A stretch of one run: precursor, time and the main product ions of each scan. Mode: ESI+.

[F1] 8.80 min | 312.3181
BEGIN PEAKS
mz 88.073 abund 14
mz 242.277 abund 5
mz 312.319 abund 100
END PEAKS

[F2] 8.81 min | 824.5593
BEGIN PEAKS
mz 146.978 abund 10
mz 184.068 abund 100
mz 185.072 abund 7
mz 623.489 abund 4
mz 641.496 abund 3
mz 645.472 abund 19
mz 646.474 abund 6
mz 769.461 abund 16
mz 770.464 abund 5
mz 824.560 abund 6
END PEAKS

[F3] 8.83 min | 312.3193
BEGIN PEAKS
mz 88.073 abund 15
mz 312.318 abund 100
END PEAKS

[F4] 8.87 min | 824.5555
BEGIN PEAKS
mz 146.978 abund 9
mz 184.069 abund 100
mz 185.072 abund 6
mz 639.479 abund 5
mz 645.471 abund 13
mz 763.466 abund 5
mz 765.475 abund 5
mz 769.461 abund 12
mz 822.543 abund 5
mz 824.553 abund 7
END PEAKS

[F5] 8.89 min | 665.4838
BEGIN PEAKS
mz 184.068 abund 5
mz 277.205 abund 1
mz 317.204 abund 2
mz 353.222 abund 7
mz 354.222 abund 2
mz 409.249 abund 4
mz 662.448 abund 5
mz 663.463 abund 11
mz 665.481 abund 100
END PEAKS

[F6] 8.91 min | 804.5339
BEGIN PEAKS
mz 86.095 abund 3
mz 146.978 abund 20
mz 184.068 abund 100
mz 185.071 abund 6
mz 599.489 abund 6
mz 621.471 abund 26
mz 622.474 abund 11
mz 745.460 abund 21
mz 746.465 abund 10
mz 804.534 abund 30
END PEAKS

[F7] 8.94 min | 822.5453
BEGIN PEAKS
mz 184.068 abund 100
mz 185.071 abund 7
mz 637.466 abund 15
mz 639.480 abund 16
mz 761.456 abund 15
mz 763.471 abund 15
mz 764.477 abund 8
mz 765.460 abund 10
mz 820.526 abund 11
mz 822.544 abund 15
END PEAKS

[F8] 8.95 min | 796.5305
BEGIN PEAKS
mz 146.978 abund 7
mz 184.068 abund 100
mz 185.072 abund 5
mz 611.450 abund 5
mz 613.467 abund 20
mz 614.471 abund 10
mz 737.458 abund 17
mz 738.460 abund 7
mz 794.518 abund 6
mz 796.530 abund 17
END PEAKS

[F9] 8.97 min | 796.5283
BEGIN PEAKS
mz 146.978 abund 8
mz 184.069 abund 100
mz 185.071 abund 6
mz 613.467 abund 27
mz 614.470 abund 12
mz 737.458 abund 23
mz 738.462 abund 9
mz 780.535 abund 5
mz 794.520 abund 7
mz 796.530 abund 23
END PEAKS

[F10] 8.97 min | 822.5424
BEGIN PEAKS
mz 184.069 abund 100
mz 637.466 abund 23
mz 638.470 abund 10
mz 639.481 abund 21
mz 640.485 abund 9
mz 761.456 abund 24
mz 762.457 abund 10
mz 763.471 abund 21
mz 820.527 abund 19
mz 822.543 abund 17
END PEAKS

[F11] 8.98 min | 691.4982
BEGIN PEAKS
mz 117.088 abund 3
mz 175.127 abund 3
mz 184.069 abund 10
mz 353.223 abund 3
mz 409.252 abund 5
mz 447.282 abund 4
mz 505.330 abund 3
mz 688.462 abund 6
mz 689.481 abund 27
mz 691.494 abund 100
END PEAKS

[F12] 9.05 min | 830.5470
BEGIN PEAKS
mz 146.978 abund 27
mz 184.068 abund 100
mz 645.469 abund 14
mz 647.485 abund 26
mz 648.485 abund 11
mz 769.462 abund 12
mz 771.474 abund 19
mz 772.480 abund 10
mz 828.532 abund 14
mz 830.546 abund 33
END PEAKS

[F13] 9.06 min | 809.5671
BEGIN PEAKS
mz 146.978 abund 13
mz 184.068 abund 100
mz 185.071 abund 5
mz 622.474 abund 11
mz 623.476 abund 11
mz 746.463 abund 6
mz 747.465 abund 9
mz 805.536 abund 6
mz 806.539 abund 17
mz 807.544 abund 5
END PEAKS

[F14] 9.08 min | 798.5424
BEGIN PEAKS
mz 146.978 abund 12
mz 184.068 abund 100
mz 185.072 abund 5
mz 613.465 abund 6
mz 621.469 abund 16
mz 737.456 abund 6
mz 745.459 abund 10
mz 780.536 abund 4
mz 782.549 abund 7
mz 796.528 abund 7
END PEAKS

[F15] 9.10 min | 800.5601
BEGIN PEAKS
mz 86.094 abund 7
mz 146.978 abund 39
mz 184.068 abund 100
mz 313.265 abund 6
mz 599.489 abund 13
mz 621.470 abund 65
mz 622.473 abund 20
mz 745.460 abund 53
mz 746.466 abund 16
mz 782.552 abund 7
END PEAKS

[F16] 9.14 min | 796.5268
BEGIN PEAKS
mz 146.978 abund 3
mz 184.068 abund 100
mz 185.071 abund 5
mz 611.450 abund 14
mz 612.454 abund 6
mz 735.439 abund 11
mz 736.442 abund 6
mz 782.553 abund 4
mz 794.513 abund 8
mz 796.527 abund 7
END PEAKS

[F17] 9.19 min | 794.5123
BEGIN PEAKS
mz 146.977 abund 8
mz 184.068 abund 100
mz 185.070 abund 5
mz 611.448 abund 18
mz 612.449 abund 7
mz 613.460 abund 5
mz 651.517 abund 6
mz 735.438 abund 14
mz 736.441 abund 6
mz 794.510 abund 6
END PEAKS

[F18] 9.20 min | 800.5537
BEGIN PEAKS
mz 86.094 abund 6
mz 146.978 abund 36
mz 184.068 abund 100
mz 185.071 abund 6
mz 599.488 abund 12
mz 621.469 abund 57
mz 622.473 abund 16
mz 745.459 abund 47
mz 746.463 abund 13
mz 798.543 abund 6
END PEAKS

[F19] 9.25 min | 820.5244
BEGIN PEAKS
mz 146.978 abund 8
mz 184.068 abund 100
mz 185.071 abund 7
mz 637.464 abund 20
mz 638.467 abund 8
mz 761.455 abund 19
mz 762.455 abund 8
mz 763.467 abund 6
mz 818.569 abund 7
mz 820.526 abund 15
END PEAKS

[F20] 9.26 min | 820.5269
BEGIN PEAKS
mz 146.977 abund 9
mz 184.068 abund 100
mz 185.071 abund 6
mz 637.464 abund 19
mz 638.468 abund 8
mz 639.476 abund 5
mz 761.453 abund 16
mz 762.457 abund 8
mz 763.465 abund 6
mz 820.524 abund 13
END PEAKS

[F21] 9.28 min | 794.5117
BEGIN PEAKS
mz 146.978 abund 9
mz 184.068 abund 100
mz 185.071 abund 4
mz 611.448 abund 16
mz 612.451 abund 7
mz 651.516 abund 5
mz 735.436 abund 15
mz 736.445 abund 7
mz 780.533 abund 5
mz 794.509 abund 8
END PEAKS

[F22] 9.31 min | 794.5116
BEGIN PEAKS
mz 86.095 abund 4
mz 146.977 abund 8
mz 184.068 abund 100
mz 185.071 abund 5
mz 611.448 abund 21
mz 612.457 abund 8
mz 735.439 abund 22
mz 736.440 abund 9
mz 780.532 abund 6
mz 794.512 abund 10
END PEAKS

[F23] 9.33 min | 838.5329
BEGIN PEAKS
mz 146.977 abund 8
mz 184.067 abund 100
mz 655.475 abund 29
mz 656.479 abund 11
mz 657.489 abund 5
mz 779.464 abund 26
mz 780.467 abund 10
mz 781.471 abund 5
mz 835.577 abund 5
mz 838.535 abund 26
END PEAKS

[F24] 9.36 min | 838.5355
BEGIN PEAKS
mz 146.976 abund 7
mz 184.068 abund 100
mz 185.071 abund 5
mz 655.474 abund 22
mz 656.476 abund 7
mz 657.484 abund 4
mz 779.464 abund 20
mz 780.467 abund 8
mz 835.582 abund 4
mz 838.537 abund 17
END PEAKS

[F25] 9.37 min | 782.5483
BEGIN PEAKS
mz 146.977 abund 14
mz 184.068 abund 100
mz 185.071 abund 6
mz 575.489 abund 4
mz 597.469 abund 8
mz 598.473 abund 4
mz 721.459 abund 8
mz 722.462 abund 4
mz 780.530 abund 12
mz 782.548 abund 9
END PEAKS

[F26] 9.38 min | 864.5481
BEGIN PEAKS
mz 146.977 abund 19
mz 184.067 abund 94
mz 679.475 abund 24
mz 681.488 abund 83
mz 682.494 abund 37
mz 805.476 abund 100
mz 806.480 abund 49
mz 807.487 abund 21
mz 862.533 abund 18
mz 864.548 abund 79
END PEAKS

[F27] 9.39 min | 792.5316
BEGIN PEAKS
mz 86.094 abund 5
mz 146.976 abund 14
mz 184.068 abund 100
mz 185.071 abund 10
mz 611.452 abund 11
mz 612.455 abund 6
mz 651.516 abund 6
mz 735.439 abund 16
mz 736.443 abund 7
mz 780.529 abund 6
END PEAKS

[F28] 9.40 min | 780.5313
BEGIN PEAKS
mz 86.094 abund 4
mz 146.977 abund 26
mz 184.068 abund 100
mz 185.070 abund 5
mz 575.489 abund 9
mz 597.470 abund 17
mz 598.473 abund 7
mz 721.459 abund 17
mz 722.463 abund 8
mz 780.531 abund 28
END PEAKS

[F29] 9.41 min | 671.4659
BEGIN PEAKS
mz 184.070 abund 3
mz 335.212 abund 6
mz 391.237 abund 3
mz 561.352 abund 1
mz 668.444 abund 2
mz 668.760 abund 8
mz 669.096 abund 7
mz 669.442 abund 11
mz 669.758 abund 2
mz 671.468 abund 100
END PEAKS

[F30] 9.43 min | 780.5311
BEGIN PEAKS
mz 146.977 abund 38
mz 184.068 abund 100
mz 185.072 abund 5
mz 575.488 abund 13
mz 576.492 abund 5
mz 597.470 abund 26
mz 598.474 abund 11
mz 721.458 abund 26
mz 722.462 abund 12
mz 780.531 abund 40
END PEAKS

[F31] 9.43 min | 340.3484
BEGIN PEAKS
mz 88.073 abund 14
mz 338.326 abund 2
mz 340.348 abund 100
END PEAKS

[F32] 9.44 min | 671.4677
BEGIN PEAKS
mz 184.067 abund 3
mz 335.208 abund 11
mz 391.234 abund 5
mz 392.246 abund 2
mz 668.441 abund 5
mz 668.750 abund 3
mz 669.092 abund 11
mz 669.436 abund 10
mz 669.760 abund 2
mz 671.467 abund 100
END PEAKS

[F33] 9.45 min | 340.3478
BEGIN PEAKS
mz 85.099 abund 2
mz 88.073 abund 15
mz 338.331 abund 3
mz 340.348 abund 100
END PEAKS

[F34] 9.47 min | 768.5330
BEGIN PEAKS
mz 146.977 abund 24
mz 184.068 abund 100
mz 575.490 abund 6
mz 597.476 abund 5
mz 627.518 abund 13
mz 628.525 abund 7
mz 695.444 abund 6
mz 721.456 abund 6
mz 754.519 abund 14
mz 766.551 abund 5
END PEAKS

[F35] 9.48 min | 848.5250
BEGIN PEAKS
mz 146.977 abund 51
mz 184.067 abund 100
mz 663.476 abund 39
mz 665.492 abund 21
mz 721.457 abund 25
mz 780.531 abund 88
mz 781.534 abund 50
mz 787.469 abund 28
mz 789.482 abund 25
mz 846.542 abund 25
END PEAKS

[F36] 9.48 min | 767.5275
BEGIN PEAKS
mz 146.977 abund 21
mz 184.067 abund 100
mz 185.071 abund 5
mz 571.451 abund 4
mz 597.469 abund 8
mz 625.502 abund 6
mz 627.518 abund 16
mz 628.518 abund 5
mz 721.465 abund 8
mz 754.516 abund 8
END PEAKS

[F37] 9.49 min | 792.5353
BEGIN PEAKS
mz 86.094 abund 5
mz 146.977 abund 16
mz 184.067 abund 100
mz 185.071 abund 7
mz 597.472 abund 5
mz 611.454 abund 4
mz 721.459 abund 5
mz 737.444 abund 5
mz 780.530 abund 12
mz 781.534 abund 4
END PEAKS

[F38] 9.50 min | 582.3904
BEGIN PEAKS
mz 184.068 abund 5
mz 582.387 abund 100
END PEAKS

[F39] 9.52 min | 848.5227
BEGIN PEAKS
mz 146.977 abund 36
mz 184.067 abund 90
mz 597.467 abund 20
mz 663.479 abund 27
mz 721.460 abund 35
mz 780.528 abund 100
mz 781.535 abund 49
mz 787.464 abund 28
mz 789.481 abund 21
mz 846.536 abund 27
END PEAKS

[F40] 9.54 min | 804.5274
BEGIN PEAKS
mz 146.977 abund 59
mz 184.067 abund 100
mz 621.467 abund 40
mz 622.471 abund 16
mz 623.482 abund 28
mz 745.456 abund 35
mz 746.461 abund 18
mz 747.469 abund 35
mz 748.474 abund 12
mz 804.529 abund 42
END PEAKS

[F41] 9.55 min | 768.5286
BEGIN PEAKS
mz 146.976 abund 18
mz 184.067 abund 100
mz 185.070 abund 5
mz 341.296 abund 7
mz 625.505 abund 5
mz 627.515 abund 22
mz 628.519 abund 10
mz 721.455 abund 8
mz 754.512 abund 5
mz 766.544 abund 5
END PEAKS

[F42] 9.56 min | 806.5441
BEGIN PEAKS
mz 146.977 abund 68
mz 184.067 abund 100
mz 621.468 abund 33
mz 622.471 abund 14
mz 623.482 abund 26
mz 745.456 abund 20
mz 747.471 abund 27
mz 748.475 abund 13
mz 804.528 abund 30
mz 806.544 abund 36
END PEAKS

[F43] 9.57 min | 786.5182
BEGIN PEAKS
mz 146.977 abund 5
mz 184.067 abund 100
mz 185.070 abund 6
mz 724.470 abund 2
mz 783.544 abund 5
mz 784.560 abund 7
mz 786.518 abund 11
END PEAKS

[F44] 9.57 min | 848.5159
BEGIN PEAKS
mz 146.977 abund 39
mz 184.068 abund 76
mz 597.463 abund 23
mz 663.480 abund 17
mz 665.492 abund 18
mz 721.455 abund 35
mz 722.460 abund 17
mz 780.529 abund 100
mz 781.529 abund 47
mz 787.467 abund 18
END PEAKS

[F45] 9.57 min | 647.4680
BEGIN PEAKS
mz 333.188 abund 5
mz 335.215 abund 6
mz 389.210 abund 7
mz 391.239 abund 4
mz 644.434 abund 19
mz 645.454 abund 55
mz 647.466 abund 100
END PEAKS

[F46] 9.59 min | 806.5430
BEGIN PEAKS
mz 146.977 abund 72
mz 184.067 abund 100
mz 621.468 abund 29
mz 622.473 abund 13
mz 623.482 abund 34
mz 745.457 abund 23
mz 747.473 abund 30
mz 748.475 abund 15
mz 804.528 abund 28
mz 806.542 abund 48
END PEAKS

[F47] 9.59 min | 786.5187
BEGIN PEAKS
mz 146.977 abund 4
mz 184.067 abund 100
mz 185.070 abund 6
mz 783.544 abund 4
mz 784.561 abund 7
mz 786.517 abund 13
END PEAKS

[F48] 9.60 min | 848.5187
BEGIN PEAKS
mz 146.976 abund 37
mz 184.067 abund 81
mz 597.469 abund 23
mz 663.474 abund 18
mz 721.454 abund 38
mz 722.460 abund 16
mz 780.530 abund 100
mz 781.530 abund 52
mz 787.465 abund 13
mz 846.538 abund 17
END PEAKS

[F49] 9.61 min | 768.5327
BEGIN PEAKS
mz 146.977 abund 14
mz 184.067 abund 100
mz 185.070 abund 5
mz 341.296 abund 12
mz 361.263 abund 10
mz 627.518 abund 36
mz 628.519 abund 17
mz 766.482 abund 5
mz 766.546 abund 6
mz 766.822 abund 5
END PEAKS

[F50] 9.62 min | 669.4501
BEGIN PEAKS
mz 227.117 abund 3
mz 283.257 abund 2
mz 311.285 abund 3
mz 333.194 abund 10
mz 334.196 abund 3
mz 337.266 abund 3
mz 339.277 abund 2
mz 389.219 abund 5
mz 391.223 abund 2
mz 669.450 abund 100
END PEAKS

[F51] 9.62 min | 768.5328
BEGIN PEAKS
mz 146.977 abund 13
mz 184.067 abund 100
mz 185.071 abund 6
mz 341.296 abund 12
mz 361.263 abund 6
mz 627.514 abund 38
mz 628.518 abund 18
mz 721.458 abund 6
mz 758.549 abund 5
mz 766.552 abund 7
END PEAKS

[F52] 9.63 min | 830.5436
BEGIN PEAKS
mz 86.094 abund 7
mz 146.976 abund 32
mz 184.067 abund 100
mz 647.479 abund 28
mz 648.484 abund 10
mz 649.493 abund 9
mz 771.471 abund 25
mz 772.476 abund 14
mz 773.483 abund 13
mz 830.545 abund 29
END PEAKS

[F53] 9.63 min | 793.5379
BEGIN PEAKS
mz 146.977 abund 27
mz 164.003 abund 8
mz 184.067 abund 100
mz 597.466 abund 7
mz 613.461 abund 13
mz 649.502 abund 8
mz 737.445 abund 10
mz 780.530 abund 16
mz 781.528 abund 8
mz 790.513 abund 7
END PEAKS

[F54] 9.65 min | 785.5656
BEGIN PEAKS
mz 146.977 abund 10
mz 184.067 abund 100
mz 185.070 abund 6
mz 598.470 abund 3
mz 599.478 abund 5
mz 722.459 abund 3
mz 723.465 abund 6
mz 782.537 abund 12
mz 783.543 abund 4
mz 785.564 abund 3
END PEAKS

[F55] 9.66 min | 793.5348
BEGIN PEAKS
mz 146.976 abund 21
mz 164.002 abund 8
mz 184.067 abund 100
mz 613.462 abund 12
mz 649.495 abund 8
mz 721.454 abund 8
mz 737.449 abund 10
mz 747.470 abund 10
mz 780.527 abund 14
mz 790.510 abund 9
END PEAKS

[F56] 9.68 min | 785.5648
BEGIN PEAKS
mz 146.977 abund 10
mz 184.067 abund 100
mz 185.070 abund 5
mz 577.496 abund 3
mz 598.472 abund 3
mz 599.477 abund 5
mz 723.465 abund 5
mz 782.537 abund 10
mz 783.544 abund 4
mz 785.563 abund 3
END PEAKS

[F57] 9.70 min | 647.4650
BEGIN PEAKS
mz 313.262 abund 4
mz 335.208 abund 9
mz 336.210 abund 2
mz 391.235 abund 4
mz 644.076 abund 10
mz 644.420 abund 16
mz 644.746 abund 8
mz 645.085 abund 4
mz 645.447 abund 3
mz 647.465 abund 100
END PEAKS

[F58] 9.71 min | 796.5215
BEGIN PEAKS
mz 146.976 abund 21
mz 184.067 abund 100
mz 185.070 abund 7
mz 597.465 abund 8
mz 613.461 abund 15
mz 614.464 abund 7
mz 737.447 abund 16
mz 738.448 abund 7
mz 780.526 abund 14
mz 796.519 abund 16
END PEAKS

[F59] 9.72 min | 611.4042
BEGIN PEAKS
mz 184.067 abund 6
mz 281.282 abund 8
mz 282.271 abund 20
mz 299.297 abund 12
mz 309.313 abund 10
mz 310.299 abund 20
mz 311.303 abund 9
mz 327.330 abund 6
mz 565.540 abund 7
mz 611.406 abund 100
END PEAKS

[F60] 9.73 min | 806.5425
BEGIN PEAKS
mz 146.977 abund 100
mz 184.066 abund 87
mz 601.500 abund 23
mz 621.465 abund 20
mz 623.481 abund 51
mz 624.487 abund 23
mz 747.471 abund 48
mz 748.471 abund 23
mz 804.524 abund 19
mz 806.541 abund 86
END PEAKS

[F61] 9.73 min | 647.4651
BEGIN PEAKS
mz 313.262 abund 2
mz 335.207 abund 8
mz 391.233 abund 6
mz 392.232 abund 3
mz 644.076 abund 10
mz 644.408 abund 15
mz 644.748 abund 10
mz 645.080 abund 4
mz 645.451 abund 3
mz 647.464 abund 100
END PEAKS

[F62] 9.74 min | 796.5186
BEGIN PEAKS
mz 146.976 abund 26
mz 184.066 abund 100
mz 613.461 abund 18
mz 614.463 abund 9
mz 721.458 abund 7
mz 737.450 abund 18
mz 738.453 abund 9
mz 780.525 abund 15
mz 781.527 abund 8
mz 796.519 abund 17
END PEAKS

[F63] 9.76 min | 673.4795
BEGIN PEAKS
mz 333.193 abund 2
mz 335.204 abund 7
mz 336.210 abund 3
mz 340.283 abund 2
mz 389.221 abund 2
mz 391.232 abund 6
mz 669.446 abund 2
mz 670.452 abund 26
mz 671.462 abund 16
mz 673.480 abund 100
END PEAKS

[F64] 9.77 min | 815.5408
BEGIN PEAKS
mz 146.976 abund 10
mz 184.066 abund 100
mz 185.072 abund 6
mz 755.472 abund 15
mz 756.481 abund 5
mz 759.436 abund 7
mz 761.450 abund 5
mz 780.531 abund 5
mz 812.489 abund 8
mz 815.534 abund 97
END PEAKS

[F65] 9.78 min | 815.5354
BEGIN PEAKS
mz 146.976 abund 9
mz 184.067 abund 62
mz 755.477 abund 7
mz 756.480 abund 4
mz 759.435 abund 5
mz 761.443 abund 4
mz 780.527 abund 4
mz 812.488 abund 5
mz 813.506 abund 4
mz 815.536 abund 100
END PEAKS

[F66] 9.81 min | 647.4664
BEGIN PEAKS
mz 313.263 abund 2
mz 335.208 abund 11
mz 336.213 abund 3
mz 391.233 abund 6
mz 392.238 abund 2
mz 533.364 abund 1
mz 644.078 abund 1
mz 644.410 abund 1
mz 644.741 abund 1
mz 647.466 abund 100
END PEAKS

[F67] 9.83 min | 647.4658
BEGIN PEAKS
mz 313.263 abund 2
mz 335.209 abund 11
mz 336.211 abund 2
mz 391.235 abund 8
mz 392.239 abund 2
mz 507.350 abund 1
mz 547.384 abund 1
mz 644.429 abund 1
mz 645.453 abund 5
mz 647.465 abund 100
END PEAKS

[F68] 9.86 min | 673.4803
BEGIN PEAKS
mz 335.209 abund 11
mz 336.212 abund 2
mz 339.278 abund 1
mz 391.235 abund 6
mz 392.238 abund 1
mz 560.388 abund 1
mz 573.399 abund 1
mz 670.454 abund 2
mz 671.465 abund 4
mz 673.481 abund 100
END PEAKS

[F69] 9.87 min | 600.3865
BEGIN PEAKS
mz 158.957 abund 7
mz 226.941 abund 15
mz 285.233 abund 6
mz 317.194 abund 8
mz 373.225 abund 9
mz 557.486 abund 5
mz 600.388 abund 100
END PEAKS

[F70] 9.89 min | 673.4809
BEGIN PEAKS
mz 335.210 abund 11
mz 336.212 abund 2
mz 339.279 abund 2
mz 391.233 abund 7
mz 392.234 abund 2
mz 533.360 abund 1
mz 573.389 abund 1
mz 670.454 abund 2
mz 671.465 abund 8
mz 673.481 abund 100
END PEAKS

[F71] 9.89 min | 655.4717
BEGIN PEAKS
mz 319.215 abund 7
mz 320.222 abund 2
mz 337.259 abund 2
mz 375.239 abund 5
mz 653.412 abund 2
mz 653.458 abund 2
mz 655.470 abund 100
END PEAKS

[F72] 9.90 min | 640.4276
BEGIN PEAKS
mz 145.094 abund 4
mz 293.204 abund 9
mz 313.268 abund 6
mz 314.273 abund 3
mz 333.192 abund 7
mz 367.235 abund 3
mz 389.217 abund 7
mz 640.427 abund 100
END PEAKS

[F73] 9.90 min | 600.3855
BEGIN PEAKS
mz 158.959 abund 9
mz 226.944 abund 14
mz 317.198 abund 25
mz 373.225 abund 14
mz 557.486 abund 6
mz 600.384 abund 100
END PEAKS

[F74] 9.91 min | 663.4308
BEGIN PEAKS
mz 158.954 abund 4
mz 226.945 abund 7
mz 311.282 abund 7
mz 660.402 abund 12
mz 660.475 abund 7
mz 661.469 abund 23
mz 663.422 abund 100
END PEAKS

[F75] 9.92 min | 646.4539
BEGIN PEAKS
mz 293.200 abund 3
mz 313.261 abund 9
mz 333.194 abund 32
mz 334.195 abund 7
mz 335.207 abund 4
mz 367.234 abund 2
mz 389.218 abund 28
mz 390.222 abund 7
mz 643.482 abund 3
mz 646.453 abund 100
END PEAKS

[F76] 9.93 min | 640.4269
BEGIN PEAKS
mz 145.097 abund 6
mz 283.255 abund 5
mz 293.200 abund 11
mz 313.266 abund 7
mz 333.192 abund 11
mz 389.218 abund 9
mz 637.433 abund 3
mz 640.425 abund 100
END PEAKS

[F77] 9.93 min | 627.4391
BEGIN PEAKS
mz 216.918 abund 2
mz 226.947 abund 4
mz 293.201 abund 5
mz 313.262 abund 3
mz 317.199 abund 16
mz 373.218 abund 6
mz 627.441 abund 100
END PEAKS

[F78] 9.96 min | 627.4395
BEGIN PEAKS
mz 226.942 abund 3
mz 293.201 abund 5
mz 294.206 abund 3
mz 317.201 abund 15
mz 318.203 abund 5
mz 373.223 abund 6
mz 624.011 abund 3
mz 624.378 abund 3
mz 625.065 abund 3
mz 627.442 abund 100
END PEAKS

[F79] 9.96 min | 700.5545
BEGIN PEAKS
mz 184.068 abund 15
mz 226.944 abund 12
mz 264.260 abund 100
mz 265.265 abund 12
mz 282.271 abund 19
mz 520.493 abund 17
mz 697.477 abund 29
mz 698.481 abund 15
mz 698.546 abund 12
mz 700.562 abund 38
END PEAKS

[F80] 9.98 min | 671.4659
BEGIN PEAKS
mz 184.064 abund 1
mz 283.255 abund 1
mz 333.192 abund 11
mz 334.198 abund 2
mz 339.283 abund 2
mz 389.217 abund 5
mz 390.223 abund 2
mz 649.083 abund 2
mz 669.422 abund 1
mz 671.467 abund 100
END PEAKS

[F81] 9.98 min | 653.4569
BEGIN PEAKS
mz 226.945 abund 2
mz 317.200 abund 11
mz 318.200 abund 3
mz 337.259 abund 2
mz 373.225 abund 5
mz 374.228 abund 2
mz 649.753 abund 2
mz 650.080 abund 2
mz 650.483 abund 1
mz 653.456 abund 100
END PEAKS

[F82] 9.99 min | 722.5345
BEGIN PEAKS
mz 146.976 abund 5
mz 184.067 abund 100
mz 226.945 abund 5
mz 397.260 abund 6
mz 578.504 abund 28
mz 579.503 abund 7
mz 698.126 abund 6
mz 719.482 abund 7
mz 720.507 abund 5
mz 722.531 abund 47
END PEAKS

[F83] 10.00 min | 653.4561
BEGIN PEAKS
mz 317.198 abund 17
mz 318.204 abund 2
mz 319.208 abund 1
mz 337.261 abund 2
mz 373.224 abund 7
mz 374.226 abund 2
mz 649.749 abund 1
mz 650.095 abund 1
mz 651.437 abund 1
mz 653.456 abund 100
END PEAKS

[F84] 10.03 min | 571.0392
BEGIN PEAKS
mz 568.415 abund 4
mz 571.036 abund 100
END PEAKS

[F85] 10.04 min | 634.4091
BEGIN PEAKS
mz 158.959 abund 12
mz 226.943 abund 23
mz 277.211 abund 5
mz 631.469 abund 10
mz 632.476 abund 4
mz 634.409 abund 100
END PEAKS

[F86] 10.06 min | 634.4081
BEGIN PEAKS
mz 158.959 abund 21
mz 226.943 abund 53
mz 277.206 abund 5
mz 337.263 abund 5
mz 631.403 abund 6
mz 631.476 abund 14
mz 632.478 abund 9
mz 634.408 abund 100
END PEAKS

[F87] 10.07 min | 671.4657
BEGIN PEAKS
mz 265.963 abund 3
mz 282.269 abund 3
mz 333.193 abund 9
mz 389.222 abund 4
mz 668.100 abund 5
mz 668.426 abund 6
mz 669.095 abund 3
mz 669.445 abund 40
mz 669.947 abund 32
mz 671.466 abund 100
END PEAKS

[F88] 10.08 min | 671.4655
BEGIN PEAKS
mz 283.249 abund 2
mz 333.192 abund 6
mz 334.195 abund 3
mz 389.215 abund 5
mz 668.102 abund 4
mz 668.425 abund 8
mz 668.768 abund 5
mz 669.447 abund 42
mz 669.948 abund 25
mz 671.465 abund 100
END PEAKS

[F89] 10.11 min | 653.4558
BEGIN PEAKS
mz 158.961 abund 2
mz 226.941 abund 3
mz 243.935 abund 2
mz 317.199 abund 25
mz 318.200 abund 6
mz 337.265 abund 3
mz 373.223 abund 8
mz 374.222 abund 6
mz 651.405 abund 2
mz 653.457 abund 100
END PEAKS

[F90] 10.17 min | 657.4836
BEGIN PEAKS
mz 226.948 abund 4
mz 319.213 abund 6
mz 375.238 abund 6
mz 376.246 abund 4
mz 634.066 abund 5
mz 653.752 abund 10
mz 654.094 abund 17
mz 654.444 abund 21
mz 655.469 abund 32
mz 657.489 abund 100
END PEAKS

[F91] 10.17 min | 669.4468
BEGIN PEAKS
mz 129.982 abund 6
mz 158.958 abund 12
mz 216.912 abund 4
mz 226.942 abund 29
mz 265.955 abund 5
mz 283.259 abund 6
mz 311.285 abund 7
mz 333.193 abund 8
mz 667.427 abund 5
mz 669.448 abund 100
END PEAKS

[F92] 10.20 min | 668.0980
BEGIN PEAKS
mz 90.974 abund 4
mz 158.957 abund 7
mz 226.942 abund 21
mz 283.252 abund 4
mz 665.469 abund 4
mz 666.437 abund 5
mz 668.097 abund 100
END PEAKS

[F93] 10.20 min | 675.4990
BEGIN PEAKS
mz 184.067 abund 41
mz 226.943 abund 10
mz 265.953 abund 9
mz 282.271 abund 10
mz 335.207 abund 11
mz 391.234 abund 9
mz 653.755 abund 10
mz 672.466 abund 11
mz 673.482 abund 16
mz 675.498 abund 100
END PEAKS

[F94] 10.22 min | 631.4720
BEGIN PEAKS
mz 90.973 abund 3
mz 158.960 abund 12
mz 226.945 abund 14
mz 319.218 abund 4
mz 375.236 abund 5
mz 628.736 abund 3
mz 629.059 abund 4
mz 629.396 abund 5
mz 629.456 abund 43
mz 631.474 abund 100
END PEAKS

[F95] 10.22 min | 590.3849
BEGIN PEAKS
mz 158.960 abund 3
mz 184.884 abund 3
mz 218.913 abund 5
mz 226.945 abund 3
mz 252.870 abund 3
mz 264.263 abund 3
mz 587.441 abund 3
mz 587.531 abund 45
mz 588.534 abund 23
mz 590.384 abund 100
END PEAKS

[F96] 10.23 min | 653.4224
BEGIN PEAKS
mz 90.973 abund 4
mz 158.962 abund 7
mz 216.919 abund 4
mz 226.944 abund 7
mz 319.212 abund 8
mz 335.236 abund 4
mz 651.456 abund 4
mz 653.423 abund 100
END PEAKS

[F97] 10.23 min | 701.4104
BEGIN PEAKS
mz 146.977 abund 11
mz 158.957 abund 12
mz 184.065 abund 11
mz 226.942 abund 38
mz 631.474 abund 21
mz 632.475 abund 9
mz 698.472 abund 13
mz 698.554 abund 11
mz 699.498 abund 44
mz 701.412 abund 100
END PEAKS

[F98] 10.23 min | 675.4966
BEGIN PEAKS
mz 184.068 abund 35
mz 226.942 abund 6
mz 282.274 abund 5
mz 335.210 abund 7
mz 653.423 abund 15
mz 653.750 abund 9
mz 654.085 abund 6
mz 672.470 abund 13
mz 673.476 abund 15
mz 675.499 abund 100
END PEAKS

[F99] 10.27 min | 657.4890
BEGIN PEAKS
mz 226.942 abund 5
mz 319.214 abund 15
mz 375.238 abund 7
mz 653.755 abund 18
mz 654.089 abund 31
mz 654.421 abund 20
mz 654.760 abund 6
mz 655.080 abund 4
mz 655.471 abund 52
mz 657.489 abund 100
END PEAKS

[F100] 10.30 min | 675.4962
BEGIN PEAKS
mz 129.981 abund 4
mz 184.066 abund 9
mz 226.946 abund 3
mz 335.207 abund 13
mz 391.234 abund 11
mz 653.425 abund 4
mz 653.761 abund 3
mz 654.090 abund 3
mz 673.480 abund 6
mz 675.497 abund 100
END PEAKS

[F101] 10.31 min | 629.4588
BEGIN PEAKS
mz 90.971 abund 2
mz 158.956 abund 2
mz 218.912 abund 1
mz 226.942 abund 4
mz 317.196 abund 4
mz 318.206 abund 2
mz 373.225 abund 5
mz 558.464 abund 2
mz 627.439 abund 1
mz 629.456 abund 100
END PEAKS

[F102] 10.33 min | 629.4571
BEGIN PEAKS
mz 158.958 abund 2
mz 226.944 abund 2
mz 313.263 abund 2
mz 317.199 abund 11
mz 318.201 abund 4
mz 373.224 abund 7
mz 374.226 abund 2
mz 558.467 abund 3
mz 559.467 abund 1
mz 629.456 abund 100
END PEAKS

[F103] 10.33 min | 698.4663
BEGIN PEAKS
mz 90.972 abund 4
mz 158.957 abund 7
mz 226.946 abund 14
mz 311.286 abund 3
mz 359.211 abund 3
mz 362.916 abund 3
mz 559.472 abund 3
mz 629.463 abund 6
mz 630.465 abund 3
mz 698.468 abund 100
END PEAKS

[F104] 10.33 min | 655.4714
BEGIN PEAKS
mz 158.960 abund 4
mz 216.912 abund 6
mz 226.944 abund 6
mz 277.211 abund 5
mz 317.202 abund 7
mz 319.215 abund 8
mz 589.459 abund 6
mz 653.425 abund 29
mz 653.754 abund 28
mz 655.471 abund 100
END PEAKS

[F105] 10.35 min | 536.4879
BEGIN PEAKS
mz 129.984 abund 3
mz 250.243 abund 13
mz 251.250 abund 3
mz 262.245 abund 100
mz 263.248 abund 24
mz 264.255 abund 3
mz 280.255 abund 15
mz 281.259 abund 6
mz 282.273 abund 3
mz 518.480 abund 4
END PEAKS

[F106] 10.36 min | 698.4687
BEGIN PEAKS
mz 90.974 abund 6
mz 146.976 abund 6
mz 158.957 abund 9
mz 226.945 abund 27
mz 359.213 abund 7
mz 415.234 abund 6
mz 559.475 abund 5
mz 629.459 abund 11
mz 630.465 abund 6
mz 698.472 abund 100
END PEAKS

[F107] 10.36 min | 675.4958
BEGIN PEAKS
mz 184.068 abund 26
mz 226.944 abund 12
mz 265.954 abund 9
mz 333.193 abund 9
mz 389.219 abund 9
mz 672.765 abund 15
mz 673.107 abund 14
mz 673.484 abund 100
mz 673.770 abund 11
mz 675.498 abund 59
END PEAKS

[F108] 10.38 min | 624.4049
BEGIN PEAKS
mz 90.973 abund 4
mz 158.957 abund 5
mz 216.916 abund 7
mz 226.945 abund 10
mz 317.200 abund 9
mz 373.228 abund 5
mz 539.993 abund 10
mz 558.469 abund 9
mz 622.010 abund 100
mz 624.405 abund 52
END PEAKS

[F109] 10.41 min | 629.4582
BEGIN PEAKS
mz 90.976 abund 3
mz 158.959 abund 4
mz 218.912 abund 2
mz 226.942 abund 4
mz 313.266 abund 4
mz 317.199 abund 21
mz 318.208 abund 4
mz 373.222 abund 8
mz 558.471 abund 3
mz 629.458 abund 100
END PEAKS

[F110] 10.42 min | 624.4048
BEGIN PEAKS
mz 158.961 abund 6
mz 216.916 abund 13
mz 226.945 abund 15
mz 317.197 abund 6
mz 477.981 abund 4
mz 539.992 abund 11
mz 621.402 abund 6
mz 621.943 abund 4
mz 622.010 abund 100
mz 624.410 abund 63
END PEAKS

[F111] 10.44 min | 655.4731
BEGIN PEAKS
mz 90.977 abund 3
mz 158.957 abund 2
mz 216.917 abund 3
mz 226.942 abund 5
mz 317.199 abund 20
mz 318.203 abund 5
mz 373.223 abund 6
mz 653.398 abund 3
mz 653.765 abund 2
mz 655.474 abund 100
END PEAKS

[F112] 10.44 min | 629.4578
BEGIN PEAKS
mz 158.958 abund 9
mz 218.913 abund 3
mz 226.944 abund 10
mz 317.199 abund 19
mz 318.202 abund 5
mz 373.227 abund 7
mz 609.395 abund 7
mz 609.743 abund 4
mz 627.408 abund 3
mz 629.458 abund 100
END PEAKS

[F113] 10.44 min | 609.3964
BEGIN PEAKS
mz 129.984 abund 3
mz 158.959 abund 3
mz 200.946 abund 4
mz 226.946 abund 4
mz 265.955 abund 2
mz 310.302 abund 2
mz 336.916 abund 2
mz 609.398 abund 100
END PEAKS

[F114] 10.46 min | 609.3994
BEGIN PEAKS
mz 129.983 abund 5
mz 197.969 abund 3
mz 200.945 abund 2
mz 226.946 abund 2
mz 265.955 abund 3
mz 609.399 abund 100
END PEAKS

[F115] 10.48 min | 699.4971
BEGIN PEAKS
mz 158.959 abund 8
mz 216.918 abund 5
mz 226.944 abund 41
mz 359.211 abund 12
mz 362.920 abund 5
mz 415.228 abund 7
mz 696.766 abund 8
mz 697.115 abund 7
mz 697.463 abund 7
mz 699.500 abund 100
END PEAKS

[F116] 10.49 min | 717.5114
BEGIN PEAKS
mz 226.944 abund 4
mz 335.213 abund 17
mz 383.307 abund 9
mz 461.273 abund 10
mz 629.456 abund 8
mz 714.489 abund 4
mz 715.488 abund 6
mz 717.510 abund 100
END PEAKS

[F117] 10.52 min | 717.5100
BEGIN PEAKS
mz 184.066 abund 4
mz 226.940 abund 6
mz 335.212 abund 19
mz 336.215 abund 4
mz 383.307 abund 7
mz 461.273 abund 10
mz 629.450 abund 5
mz 714.488 abund 4
mz 715.492 abund 5
mz 717.510 abund 100
END PEAKS

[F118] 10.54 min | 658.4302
BEGIN PEAKS
mz 226.943 abund 7
mz 317.200 abund 7
mz 321.234 abund 7
mz 655.475 abund 33
mz 656.483 abund 17
mz 658.430 abund 100
END PEAKS

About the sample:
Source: Mus musculus
MS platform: impact
Preparation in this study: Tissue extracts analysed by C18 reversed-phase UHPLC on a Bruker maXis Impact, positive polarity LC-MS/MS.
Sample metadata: method: C18 RP-UHPLC positive maXis Impact; treatment: Candida colonization; material: uterus
Keywords: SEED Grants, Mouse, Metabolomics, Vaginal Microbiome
